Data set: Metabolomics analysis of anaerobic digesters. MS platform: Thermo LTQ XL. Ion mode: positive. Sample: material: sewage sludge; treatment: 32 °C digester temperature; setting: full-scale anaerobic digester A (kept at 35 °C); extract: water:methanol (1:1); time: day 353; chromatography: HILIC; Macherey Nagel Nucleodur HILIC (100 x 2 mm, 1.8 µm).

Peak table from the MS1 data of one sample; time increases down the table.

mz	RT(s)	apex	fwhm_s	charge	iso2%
200.032	985	1.0e4	14	-	-
167.110	985	8.1e3	11	-	-
218.033	986	3.5e5	27	-	-
87.091	986	9.0e4	44	-	-
287.116	986	8.3e4	25	-	-
163.968	986	4.1e4	136	-	-
406.202	986	9.7e3	8	-	-
200.019	987	2.6e4	15	-	-
114.091	987	1.8e4	17	-	-
358.368	987	8.1e3	20	-	-
118.086	987	4.0e4	68	-	-
112.895	987	2.7e4	52	-	-
256.939	987	1.4e4	20	-	-
146.099	987	9.3e3	4	-	-
98.975	988	2.8e4	6	-	-
83.060	988	1.1e4	34	-	-
185.021	989	1.0e4	18	-	-
207.158	990	9.7e3	15	-	-
261.130	990	8.8e3	9	-	-
181.978	990	8.5e3	5	-	-
112.895	991	2.3e4	26	-	-
223.010	991	9.7e3	8	-	-
158.983	992	1.5e4	17	-	-
524.305	992	1.1e4	7	-	-
104.992	993	2.8e4	13	-	-
200.019	993	2.3e4	11	-	-
117.113	993	2.1e4	27	-	-
436.944	993	1.0e4	17	-	-
391.224	993	9.6e3	6	-	-
193.143	994	1.3e4	32	-	-
204.141	994	1.3e4	42	-	-
274.273	994	1.0e4	25	-	-
109.076	994	9.1e3	26	-	-
81.987	995	5.2e4	12	-	-
104.107	995	1.4e4	16	-	-
139.990	995	1.1e4	14	-	-
197.955	995	8.5e3	5	-	-
420.279	995	8.3e3	23	-	-
82.026	995	9.8e3	8	-	-
200.019	996	2.3e4	26	-	-
77.071	996	2.1e4	41	-	-
242.087	996	1.0e4	25	-	-
81.520	997	1.8e4	4	-	-
277.478	997	8.0e3	7	-	-
96.922	998	1.3e4	9	-	-
289.112	998	7.9e3	6	-	-
326.066	1000	1.7e4	31	-	-
164.140	1000	1.2e4	32	-	-
256.954	1000	8.2e3	9	-	-
158.002	1000	7.5e3	7	-	-
207.159	1001	1.1e4	17	-	-
131.161	1001	7.8e3	8	-	-
286.119	1002	1.8e4	6	-	-
358.368	1002	8.8e3	14	-	-
325.073	1003	2.0e4	23	-	-
241.528	1003	1.1e4	22	-	-
155.154	1003	1.1e4	67	-	-
391.224	1003	1.0e4	18	-	-
98.975	1003	2.2e4	4	-	-
218.033	1004	2.9e5	32	-	-
118.086	1004	4.4e4	16	-	-
104.107	1004	1.7e4	16	-	-
139.990	1004	1.0e4	13	-	-
243.287	1004	1.0e4	16	-	-
158.985	1005	1.9e4	16	-	-
567.328	1005	1.9e4	61	-	-
146.099	1005	1.1e4	26	-	-
164.121	1005	9.1e3	4	-	-
200.014	1005	9.0e3	8	-	-
199.180	1005	8.1e3	11	-	-
180.987	1005	7.9e3	21	-	-
223.005	1007	1.2e4	52	-	-
64.016	1007	7.9e3	9	-	-
158.981	1008	1.2e4	10	-	-
177.006	1008	9.7e3	25	-	-
83.060	1008	7.7e3	9	-	-
105.042	1009	2.4e4	36	-	-
81.987	1010	4.1e4	38	-	-
414.953	1010	2.0e4	29	-	-
286.107	1010	1.1e4	4	-	-
168.122	1010	9.7e3	9	-	-
524.305	1010	7.5e3	10	-	-
164.106	1011	5.2e4	12	-	-
200.027	1011	2.5e4	27	-	-
200.019	1011	2.4e4	15	-	-
208.990	1012	1.4e4	52	-	-
286.120	1012	1.1e4	10	-	-
163.132	1012	8.6e3	4	-	-
287.116	1014	7.6e4	17	-	-
164.121	1014	9.9e3	5	-	-
286.107	1014	9.9e3	9	-	-
164.120	1014	9.1e3	8	-	-
200.032	1014	8.5e3	14	-	-
117.113	1015	1.5e4	26	-	-
165.116	1015	8.8e3	14	-	-
198.950	1018	1.3e4	21	-	-
114.892	1018	1.3e4	37	-	-
157.998	1018	8.7e3	19	-	-
60.057	1018	7.5e3	7	-	-
206.991	1019	1.9e4	29	-	-
